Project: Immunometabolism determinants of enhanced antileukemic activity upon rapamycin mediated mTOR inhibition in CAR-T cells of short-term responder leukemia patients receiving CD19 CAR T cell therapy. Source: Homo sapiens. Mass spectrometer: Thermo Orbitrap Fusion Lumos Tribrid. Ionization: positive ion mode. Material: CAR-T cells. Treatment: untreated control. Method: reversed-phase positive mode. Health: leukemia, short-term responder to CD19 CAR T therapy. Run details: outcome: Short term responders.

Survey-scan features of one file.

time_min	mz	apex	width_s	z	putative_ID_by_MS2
15.65	408.2594	2.1e6	62	-
15.68	540.4471	5.1e6	7	1
15.68	392.2280	2.8e6	102	-	C18H34NO8+
15.68	420.2594	2.6e6	75	-
15.68	235.1326	2.0e6	6	-
15.68	111.0804	2.2e6	153	-
15.68	186.9811	2.2e6	41	-
15.68	306.1914	2.1e6	72	-
15.69	496.4208	8.2e6	5	1	C26H58NO7+
15.69	998.2877	3.9e6	23	1
15.69	404.2644	2.5e6	69	-
15.70	452.3946	7.9e6	5	1
15.70	1001.2866	1.9e6	26	-
15.71	408.3685	4.6e6	6	1
15.72	195.1227	1.9e6	64	-
15.75	559.1313	1.8e6	4	1
15.76	554.1758	6.1e7	4	1
15.76	371.1011	5.4e7	4	1
15.76	582.2072	6.4e6	4	1
15.76	537.1494	5.2e6	4	1
15.76	299.0619	2.5e6	4	-
15.76	297.0827	2.4e6	4	-
15.77	355.0699	2.2e7	4	1
15.77	223.0639	8.6e6	4	-
15.77	248.0590	4.9e6	4	-
15.77	519.1388	4.4e6	4	1
15.77	445.1201	3.3e6	4	1
15.77	153.0910	1.9e6	183	-
15.78	550.6286	1.3e7	5	1
15.78	124.0868	2.1e7	4	-
15.81	647.4223	3.0e6	8	-
15.83	362.2174	2.8e6	106	-	C17H32NO7+
15.85	406.2437	2.0e6	52	-
15.86	348.2017	2.0e6	62	-
15.86	150.0913	1.9e6	116	-
15.87	360.2382	1.9e6	62	-
15.88	202.2165	4.0e6	99	-	C12H28NO+
15.88	121.9662	3.9e6	45	-
15.90	683.3475	3.2e6	4	1
15.91	334.2225	2.3e6	53	-
15.91	334.1861	2.2e6	111	-
15.92	121.1012	2.5e6	173	-	C9H13+
15.92	274.1650	2.2e6	103	-
15.92	332.2069	2.1e6	65	-
15.94	925.2702	8.9e6	14	1
15.94	426.3944	2.5e6	6	1
15.94	390.2488	1.9e6	74	-
15.96	704.1929	2.9e6	5	-
15.96	353.3414	2.7e6	9	-
15.96	705.1934	2.3e6	5	1
15.97	924.2696	1.1e7	13	-
15.97	459.2659	3.1e6	5	-
15.97	928.2662	2.5e6	11	-
15.97	380.2279	2.5e6	100	-	C17H34NO8+
16.00	364.2331	4.4e6	77	-	C17H34NO7+
16.00	352.2330	3.9e6	53	-	C16H34NO7+
16.00	346.2224	2.9e6	70	-	C17H32NO6+
16.01	318.1913	3.5e6	114	-	C15H28NO6+
16.02	336.2018	3.9e6	103	1	C15H30NO7+
16.02	320.2069	2.6e6	82	-
16.02	350.2173	2.0e6	81	-
16.02	376.2329	2.8e6	78	-	C18H34NO7+
16.02	267.1591	1.9e6	124	-
16.04	123.0803	1.3e7	44	1	C8H11O+
16.04	118.1226	2.4e6	86	-	C6H16NO+
16.05	324.2018	2.4e6	71	-	C14H30NO7+
16.05	118.0651	2.4e6	151	-
16.05	455.3346	2.2e6	5	-
16.05	473.2814	2.1e6	5	1
16.07	122.0964	1.4e8	85	-	C8H12N+
16.07	138.0913	2.8e7	67	-	C8H12NO+
16.08	130.1590	2.7e6	95	-
16.08	392.2644	2.1e6	56	-
16.08	302.1965	2.1e6	79	-
16.11	123.0997	1.2e7	100	-
16.13	124.0868	2.3e7	2	1
16.13	169.0859	3.3e6	182	-	C9H13O3+
16.13	290.1601	2.3e6	124	-	C13H24NO6+
16.13	436.2542	2.0e6	98	-
16.14	426.3944	2.4e6	6	1
16.16	468.4412	2.2e6	5	1
16.16	440.4099	1.8e6	7	1
16.17	423.3836	4.6e6	6	1	C27H51O3+
16.22	667.4790	2.3e6	5	2
16.24	645.4660	3.1e6	4	2
16.25	623.4528	3.7e6	6	2
16.27	601.4402	5.3e6	4	2
16.27	579.4265	4.7e6	6	2
16.29	122.1002	2.0e6	14	-
16.30	557.4136	3.1e6	6	2
16.30	535.3997	2.3e6	7	2
16.31	124.0869	3.0e7	2	-
16.35	513.3872	1.9e6	6	-
16.36	284.2949	2.3e6	6	-
16.37	371.1011	1.7e7	5	1
16.37	355.0699	1.1e7	5	1
16.37	445.1200	5.9e6	4	1
16.37	223.0638	4.8e6	4	-
16.37	656.2261	4.5e6	4	1
16.37	248.0589	3.4e6	5	-
16.37	633.1498	2.8e6	4	1
16.38	628.1946	7.7e7	4	1
16.38	429.0887	2.9e6	5	1
16.39	647.4222	2.2e6	8	1
16.43	537.5353	3.1e6	15	1
16.46	179.1067	2.7e6	168	-	C11H15O2+
16.47	123.0804	1.1e7	13	-	C8H11O+
16.48	247.1667	4.3e6	94	-	C12H19N6+
16.52	124.0869	3.8e7	2	-
16.53	1149.3214	1.9e6	24	-
16.54	122.0964	1.2e8	4	-	C8H12N+
16.54	138.0913	2.6e7	3	-	C8H12NO+
16.58	665.4321	4.7e6	8	1
16.58	1146.3235	2.6e6	34	1
16.59	367.1727	2.7e6	38	-
16.60	507.4767	2.0e6	8	1
16.61	1073.3060	2.8e6	26	-
16.61	778.2115	2.2e6	5	1
16.62	536.1651	1.8e6	9	-
16.64	313.1626	4.3e6	42	-
16.66	1074.3035	2.8e6	22	1
16.67	295.1520	3.5e6	40	1
16.67	325.1625	3.2e6	40	-
16.67	381.1884	3.2e6	39	-
16.67	1072.3054	2.9e6	25	-
16.67	455.2252	2.5e6	38	-
16.68	399.1990	3.3e6	37	-	C18H32NaO8+
16.68	459.2201	2.7e6	38	-
16.69	369.1883	4.5e6	40	-
16.70	123.0804	1.1e7	10	-	C8H11O+
16.70	329.1572	1.0e7	39	-
16.70	443.2252	3.8e6	38	1
16.70	343.1729	3.1e6	38	-
16.70	397.1833	2.6e6	39	-
16.70	351.1779	2.6e6	40	-
16.71	385.1832	4.5e6	39	1
16.71	425.2149	3.2e6	39	1
16.71	427.2304	2.6e6	39	-
16.71	383.2043	2.5e6	34	-
16.71	409.2201	2.3e6	42	1
16.71	461.2357	2.1e6	36	-
16.72	393.2978	4.4e6	5	1
16.72	403.1940	3.2e6	38	-
16.72	441.2095	2.3e6	38	1
16.72	269.1368	2.3e6	35	-
16.72	501.2670	2.2e6	38	-
16.72	499.2513	2.1e6	30	-
16.72	353.1571	2.1e6	36	-
16.74	439.2305	2.4e6	39	-
16.74	226.9517	2.2e6	15	-
16.74	483.2564	2.2e6	26	-
16.74	411.1992	2.0e6	38	-
16.75	311.1468	4.8e6	40	-
16.75	339.1414	1.9e6	30	-
16.75	517.2617	1.9e6	38	-
16.76	341.1571	4.1e6	38	-
16.76	387.1990	3.4e6	44	-
16.76	415.1940	2.4e6	36	-
16.76	457.2410	2.2e6	25	-
16.76	337.1624	2.1e6	38	-
16.76	473.2355	2.1e6	35	-
16.76	327.1786	1.9e6	40	-
16.78	327.1416	2.0e6	27	-
16.78	123.0803	9.9e6	3	-	C8H11O+
16.78	323.1467	3.0e6	39	-
16.78	355.1729	2.4e6	36	-
16.78	353.1940	2.0e6	34	-
16.80	144.9821	4.0e7	30	-
16.81	780.2289	3.0e6	13	1
16.81	345.1309	1.9e6	19	-
16.82	776.2320	2.3e7	12	1
16.82	123.0997	6.3e6	11	-
16.82	139.9878	5.5e6	6	-
16.84	138.0913	3.2e7	25	1	C8H12NO+
16.84	783.5722	3.1e6	35	-
16.85	779.2306	6.6e6	13	-
16.85	112.0179	5.8e6	3	-
16.85	808.5836	1.8e6	29	1
16.87	152.0706	1.1e7	15	-	C8H10NO2+
16.87	118.0862	3.8e6	9	-
16.91	184.9856	1.8e7	9	1
16.91	143.9590	2.1e6	11	-
16.91	293.8853	1.9e6	7	-
16.92	112.0179	1.6e7	10	-
16.92	140.9957	3.2e6	11	-
16.92	151.0352	3.1e6	7	1
16.92	291.8899	2.3e6	7	-
16.92	102.0337	2.2e6	2	-
16.93	111.0202	4.1e7	11	-
16.93	139.9879	2.4e7	10	1
16.93	100.5099	1.1e7	9	-
16.93	111.5218	3.3e6	12	-
16.93	113.0167	2.1e6	10	-
16.93	123.0403	2.1e6	8	-
16.94	115.9640	2.2e6	14	-
16.94	207.0175	2.0e6	8	-
16.97	102.0338	6.2e6	7	-
16.97	167.0128	6.0e6	10	-
16.97	123.0804	5.2e6	4	-
16.97	273.9169	2.2e6	7	-
